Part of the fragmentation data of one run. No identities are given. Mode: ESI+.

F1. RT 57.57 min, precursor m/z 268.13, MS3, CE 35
over 40%: m/z 212.039
up to 10%: m/z 252.136

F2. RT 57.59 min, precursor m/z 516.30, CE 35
over 40%: m/z 498.125
10 to 40%: m/z 462.300	480.131
up to 10%: m/z 363.268

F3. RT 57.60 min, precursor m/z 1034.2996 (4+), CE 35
over 40%: m/z 1945.369	1970.537	1985.629	1994.815
10 to 40%: m/z 1006.874	1893.332	1946.383	1948.202	1950.837	1974.384	1982.673	1989.737	1990.684	1991.443	1994.096
up to 10%: m/z 985.767	1079.668	1721.607	1834.648	1894.048	1900.529	1905.880	1924.648	1962.443	1964.185	1976.080	1988.505	1999.182

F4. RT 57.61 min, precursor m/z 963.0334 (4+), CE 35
over 40%: m/z 1207.205	1915.455	1969.776
10 to 40%: m/z 862.392	900.388	905.993	919.627	934.010	1005.407	1036.903	1137.185	1151.873	1378.257	1929.876	1937.389	1947.763	1963.750	1965.357	1972.018	1982.198	1992.392	1993.297
up to 10%: m/z 865.308	1152.825	1195.074	1292.976	1962.134	1988.659

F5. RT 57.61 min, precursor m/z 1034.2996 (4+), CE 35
over 40%: m/z 1907.635	1994.326
10 to 40%: m/z 1866.041	1893.196	1923.032	1944.722	1966.832	1968.419	1989.180
up to 10%: m/z 926.660	1100.956	1137.139	1752.387	1805.220	1901.466	1919.344	1926.812	1936.505	1942.356	1949.074	1956.587	1964.352	1967.789	1977.590	1982.944	1985.215	1993.712	1995.378

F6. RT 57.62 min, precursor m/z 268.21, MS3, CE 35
over 40%: m/z 212.071
up to 10%: m/z 252.190

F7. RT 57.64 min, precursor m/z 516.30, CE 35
over 40%: m/z 480.114	498.277
10 to 40%: m/z 462.421
up to 10%: m/z 426.315	451.064	499.228

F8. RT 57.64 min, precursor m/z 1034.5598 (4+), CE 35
over 40%: m/z 1953.691	1955.843	1963.816	1981.369	1990.510
10 to 40%: m/z 1859.031	1879.499	1919.042	1923.723	1936.903	1937.560	1959.298	1976.309
up to 10%: m/z 790.486	989.042	1767.687	1830.716	1868.886	1926.387	1930.337	1933.541	1945.458	1957.443	1984.914

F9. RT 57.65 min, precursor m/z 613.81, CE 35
over 40%: m/z 386.165	594.671	596.471
10 to 40%: m/z 205.229	490.947	498.213	506.305	515.293	526.276	554.028	555.375	557.181	566.924	568.784	569.672	593.221	595.372
up to 10%: m/z 265.135	280.951

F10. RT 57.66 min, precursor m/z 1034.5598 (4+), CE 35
over 40%: m/z 1870.325	1923.005	1966.701	1970.277	1985.862	1988.126	1995.816
10 to 40%: m/z 979.518	998.260	1874.433	1885.156	1889.838	1901.429	1947.272	1963.743	1967.904	1974.864	1990.322	1993.884	1997.146
up to 10%: m/z 889.389	892.686	1148.107	1857.257	1879.900	1950.310	1956.876	1969.040

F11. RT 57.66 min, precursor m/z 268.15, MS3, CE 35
over 40%: m/z 212.020
up to 10%: m/z 252.173

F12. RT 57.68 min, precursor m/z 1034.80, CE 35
over 40%: m/z 706.203	908.476	996.959	1006.813	1016.953	1023.954
10 to 40%: m/z 1000.852

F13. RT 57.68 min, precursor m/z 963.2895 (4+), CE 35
over 40%: m/z 934.125	1137.155	1207.386	1889.862	1956.689
10 to 40%: m/z 362.228	862.950	900.746	919.415	984.624	1056.369	1378.533	1826.239	1857.721	1936.650	1945.670	1955.064	1963.239	1982.877	1997.075
up to 10%: m/z 909.801	998.436	1152.145	1885.729	1937.427	1938.607	1994.416	1999.039

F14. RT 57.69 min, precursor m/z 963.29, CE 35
over 40%: m/z 874.606	933.900	939.993
10 to 40%: m/z 548.182	576.483	797.213	824.922	829.350	872.591	875.367	882.628	898.483	901.051	906.814	916.693	919.831	921.245	926.820	929.278
up to 10%: m/z 565.524	568.021	603.448	633.061	685.288	771.550	932.364	934.881	941.088

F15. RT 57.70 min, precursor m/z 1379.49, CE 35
over 40%: m/z 1131.215
10 to 40%: m/z 1256.210

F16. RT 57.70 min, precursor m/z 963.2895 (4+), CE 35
over 40%: m/z 919.533	934.046	1037.233	1137.384	1207.406	1958.196	1978.269	1993.341
10 to 40%: m/z 633.177	877.534	900.181	901.033	905.620	985.621	1094.790	1151.922	1195.486	1293.448	1350.641	1378.745	1902.713	1915.630	1935.788	1942.055	1990.139	1997.102
up to 10%: m/z 795.005	1175.011

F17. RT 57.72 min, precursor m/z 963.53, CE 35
over 40%: m/z 900.406	934.201
10 to 40%: m/z 730.998	742.456	919.299	927.079
up to 10%: m/z 517.953	686.716	771.458	781.738	784.014	826.175	863.863	883.297	890.486	905.730	935.694

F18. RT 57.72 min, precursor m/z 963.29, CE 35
over 40%: m/z 695.354	904.518	919.312	933.918
10 to 40%: m/z 512.257	616.138	742.468	754.262	781.360	898.624	900.584	916.874	946.057
up to 10%: m/z 684.387	731.268	860.673	872.482	935.746	941.666

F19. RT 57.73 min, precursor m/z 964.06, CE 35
over 40%: m/z 919.607	934.361
10 to 40%: m/z 743.412	796.286	797.546	867.364	894.480	895.511	900.612	905.935	915.683
up to 10%: m/z 509.821	547.709	548.550	622.378	685.436	742.459	853.337	859.911	871.951	877.802	878.913	883.007	906.682	909.043	929.361	936.642	946.092

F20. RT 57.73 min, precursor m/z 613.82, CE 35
over 40%: m/z 559.104	594.885	607.087
10 to 40%: m/z 280.973	361.326	520.903	549.118	566.268	568.570	577.551	590.309	595.575
up to 10%: m/z 309.223	455.098	533.233

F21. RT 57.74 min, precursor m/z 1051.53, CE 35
over 40%: m/z 912.202	959.285	964.086	977.461
10 to 40%: m/z 347.680	510.841	597.540	805.309	840.616

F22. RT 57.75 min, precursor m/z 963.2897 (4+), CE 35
over 40%: m/z 1990.694
up to 10%: m/z 933.771	1036.956	1938.184

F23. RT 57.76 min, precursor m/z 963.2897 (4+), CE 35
over 40%: m/z 900.349	919.731	934.141	1207.411	1973.391
10 to 40%: m/z 886.813	898.578	905.625	984.875	1037.079	1094.799	1137.477	1151.720	1195.476	1293.182	1350.655	1378.296	1880.504	1900.844	1936.437	1953.863	1957.739	1965.391	1978.368	1983.425	1987.199	1988.894	1999.760

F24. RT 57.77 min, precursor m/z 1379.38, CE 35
over 40%: m/z 932.802	1309.187	1351.652
10 to 40%: m/z 474.237	1361.680

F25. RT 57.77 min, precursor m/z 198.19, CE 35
over 40%: m/z 83.000	99.904	106.930	111.008	120.946	156.050	180.044
10 to 40%: m/z 68.983	70.881	80.934	85.119	92.929	95.108	97.873	108.975	110.141	111.933	113.986	125.023	128.170	139.046	151.971	156.837
up to 10%: m/z 78.873	86.014	153.873	163.017	180.997

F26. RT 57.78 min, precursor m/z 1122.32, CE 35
over 40%: m/z 990.054
10 to 40%: m/z 571.629	858.354	877.918	941.971	991.223	1054.869
up to 10%: m/z 323.086	587.234	778.404	865.428	890.152	898.680	922.519	975.061	1018.717

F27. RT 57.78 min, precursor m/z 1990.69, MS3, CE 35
over 40%: m/z 1864.694	1931.490	1954.899	1960.140	1964.811	1982.695
10 to 40%: m/z 1334.682	1816.390	1883.913	1897.833	1908.394	1911.178	1921.848	1932.293	1933.590	1943.285	1949.407	1954.186	1961.223	1970.292	1974.722	1985.451
up to 10%: m/z 873.870	1909.681	1920.860	1959.037	1966.169	1978.945

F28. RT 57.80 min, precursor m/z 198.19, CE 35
over 40%: m/z 69.000	82.978	93.092	94.998	96.919	107.029	110.938	120.967	180.193
10 to 40%: m/z 80.893	85.936	99.981	113.995	124.956	127.987	135.032	138.076	138.887	142.167	152.187	156.180	156.942	170.140
up to 10%: m/z 95.889	98.054	122.920	153.955	162.986

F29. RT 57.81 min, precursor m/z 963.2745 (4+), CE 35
over 40%: m/z 1207.203	1904.090	1932.085	1991.620
10 to 40%: m/z 863.106	877.487	900.675	919.419	933.852	1036.963	1045.212	1137.490	1195.636	1207.859	1920.661	1955.438	1978.163	1982.543	1983.433	1984.848	1988.858	1996.898	1998.478
up to 10%: m/z 801.770	1208.566	1349.838	1975.470	1993.422

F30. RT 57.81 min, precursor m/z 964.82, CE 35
over 40%: m/z 934.647	935.319	943.446
10 to 40%: m/z 548.987	626.650	742.548	798.502	876.642	882.721	899.812	901.228	906.104	916.218	922.466	944.097
up to 10%: m/z 484.866	572.273	628.579	723.684	738.331	768.037	845.753	878.290	898.744	921.637	938.374	945.713

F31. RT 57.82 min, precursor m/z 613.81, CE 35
over 40%: m/z 576.302	596.289
10 to 40%: m/z 438.237	516.251	540.784	548.351	559.948	564.452	568.106	577.431	594.771	595.588
up to 10%: m/z 219.054	361.310	455.194	469.206	473.083	506.713	526.232	566.878	585.426

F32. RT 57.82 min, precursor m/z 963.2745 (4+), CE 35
over 40%: m/z 1979.402
10 to 40%: m/z 1935.455	1994.650	1995.633
up to 10%: m/z 889.660	933.959	1036.653	1207.050	1915.766	1963.557

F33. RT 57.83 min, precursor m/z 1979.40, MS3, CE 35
over 40%: m/z 1892.153	1926.726	1930.380	1951.319	1971.684
10 to 40%: m/z 1717.766	1835.621	1856.773	1858.906	1867.070	1884.078	1910.477	1923.724	1928.391	1933.854	1934.885	1936.243	1938.726	1939.441	1953.077	1958.011	1962.263	1970.504	1973.249
up to 10%: m/z 1868.438	1918.782	1948.382	1956.352

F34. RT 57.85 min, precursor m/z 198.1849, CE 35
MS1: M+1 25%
over 40%: m/z 82.895	97.010	127.977
10 to 40%: m/z 92.984	100.050	107.146	109.119	111.015	113.975	121.054	138.052	142.124	156.928	163.129	177.994	180.142	181.050
up to 10%: m/z 71.056	73.996	79.010	85.965	87.969	136.951	139.053	156.067	169.806

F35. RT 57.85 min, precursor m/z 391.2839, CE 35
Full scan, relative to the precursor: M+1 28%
over 40%: m/z 149.043	279.044	279.890	357.137	374.104
10 to 40%: m/z 150.028	167.134	168.065	172.889	198.197	200.034	302.217	325.305	328.161	343.384	347.188	360.741	375.327
up to 10%: m/z 140.981	189.222	251.212	252.135	253.168	255.275	295.319	303.205	307.251	314.845

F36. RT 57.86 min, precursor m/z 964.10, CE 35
over 40%: m/z 738.566	900.776	919.651	933.761	934.783
10 to 40%: m/z 489.726	548.722	574.627	576.332	672.229	731.802	787.560	797.785	823.511	851.479	862.769	865.481	891.857	899.582	902.211	903.649	905.530	906.465	920.827	928.510	937.610	945.144
up to 10%: m/z 914.550

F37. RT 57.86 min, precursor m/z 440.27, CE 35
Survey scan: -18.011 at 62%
over 40%: m/z 380.186	390.826	405.336	422.102	423.436	433.029
10 to 40%: m/z 142.943	227.274	237.276	241.087	303.313	314.292	352.409	366.143	374.394	377.081	387.121	395.347	398.762	404.266	410.137
up to 10%: m/z 246.973	282.331	353.750	361.231

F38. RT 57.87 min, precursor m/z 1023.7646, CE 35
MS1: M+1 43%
over 40%: m/z 995.937	996.576	1003.379	1005.687
10 to 40%: m/z 792.598	897.532	998.196
up to 10%: m/z 980.548

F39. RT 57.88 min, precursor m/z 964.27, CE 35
over 40%: m/z 900.641	934.182	934.834
10 to 40%: m/z 906.071	919.737	935.952	940.797
up to 10%: m/z 377.374	441.680	669.806	731.512	743.497	797.820	809.390	829.989	835.914	846.561	853.816	855.431	857.656	860.284	862.979	878.014	881.510	899.731	908.080	920.608	942.728

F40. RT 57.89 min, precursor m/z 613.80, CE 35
over 40%: m/z 355.300	413.170	450.005	476.060	482.474	491.503	502.824	506.313	527.585	553.382	595.438	596.183
10 to 40%: m/z 223.745	295.179	313.997	350.425	369.205	419.114	455.296	481.096	495.153	505.188	509.912	517.053	524.645	568.088	569.123	577.121

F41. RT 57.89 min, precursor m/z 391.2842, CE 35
over 40%: m/z 148.860	167.045	260.743	278.960	280.051	329.136	343.206	374.454
10 to 40%: m/z 152.803	193.877	221.046	224.893	233.269	261.965	297.009	307.200	338.208
up to 10%: m/z 181.024	272.957	356.982	361.092	375.088

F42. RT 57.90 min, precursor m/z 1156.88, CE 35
over 40%: m/z 836.057	977.418	1047.982	1070.029
10 to 40%: m/z 416.282	937.017	945.725	986.556	1051.865	1111.235
up to 10%: m/z 731.626

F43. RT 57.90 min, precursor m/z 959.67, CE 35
over 40%: m/z 398.244	620.584	926.404	932.720
10 to 40%: m/z 585.098	747.861	819.119	873.522	941.113

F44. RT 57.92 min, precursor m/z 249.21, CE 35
over 40%: m/z 172.955
10 to 40%: m/z 114.858	231.132
up to 10%: m/z 174.850

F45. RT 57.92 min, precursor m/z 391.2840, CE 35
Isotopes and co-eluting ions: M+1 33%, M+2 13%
over 40%: m/z 149.067	149.955	167.009	261.149	329.290
10 to 40%: m/z 157.109	169.177	185.115	252.224	260.263	261.771	303.362	307.342	325.060	328.128	343.022	357.380
up to 10%: m/z 114.969	162.840	167.820	200.944	203.004	243.090	247.205	293.079	361.189	364.881	379.687

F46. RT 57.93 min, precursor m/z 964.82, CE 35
over 40%: m/z 901.799	906.373	934.880
10 to 40%: m/z 480.715	704.161	731.496	766.959	787.007	796.587	798.425	827.679	853.519	868.376	884.604	898.682	903.918	920.117	921.039	927.891	936.125
up to 10%: m/z 441.264	548.455	686.399	743.533	850.534	893.946	914.442	943.332

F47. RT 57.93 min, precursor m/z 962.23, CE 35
over 40%: m/z 897.368	940.741
10 to 40%: m/z 616.185	727.432	876.085	886.205	924.065	941.759	943.921

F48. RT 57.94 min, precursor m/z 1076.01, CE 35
over 40%: m/z 872.159	881.142	988.563	1057.337
10 to 40%: m/z 546.000	636.361	825.798

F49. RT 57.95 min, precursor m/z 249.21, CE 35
over 40%: m/z 172.943
10 to 40%: m/z 114.883	174.980	231.063
up to 10%: m/z 100.926	116.934	191.083

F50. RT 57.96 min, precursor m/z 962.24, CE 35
over 40%: m/z 863.884	908.057	942.847	944.192
10 to 40%: m/z 549.427	641.486	691.420	742.546	809.056	888.791	891.672	918.326	932.857
up to 10%: m/z 797.145	813.849	841.919

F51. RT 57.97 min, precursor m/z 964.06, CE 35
over 40%: m/z 919.708	934.336
10 to 40%: m/z 489.564	868.462	900.847	905.825	918.031	927.391
up to 10%: m/z 632.969	633.686	742.780	775.405	853.493	863.468	870.305	877.592	898.821	900.246	901.496	906.484	929.087	936.243	942.702

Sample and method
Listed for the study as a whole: food metagenome, blank sample
Instrument: LTQ-FT (Thermo Fisher Scientific)
This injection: organism: food metagenome; food: Yogurt
Study: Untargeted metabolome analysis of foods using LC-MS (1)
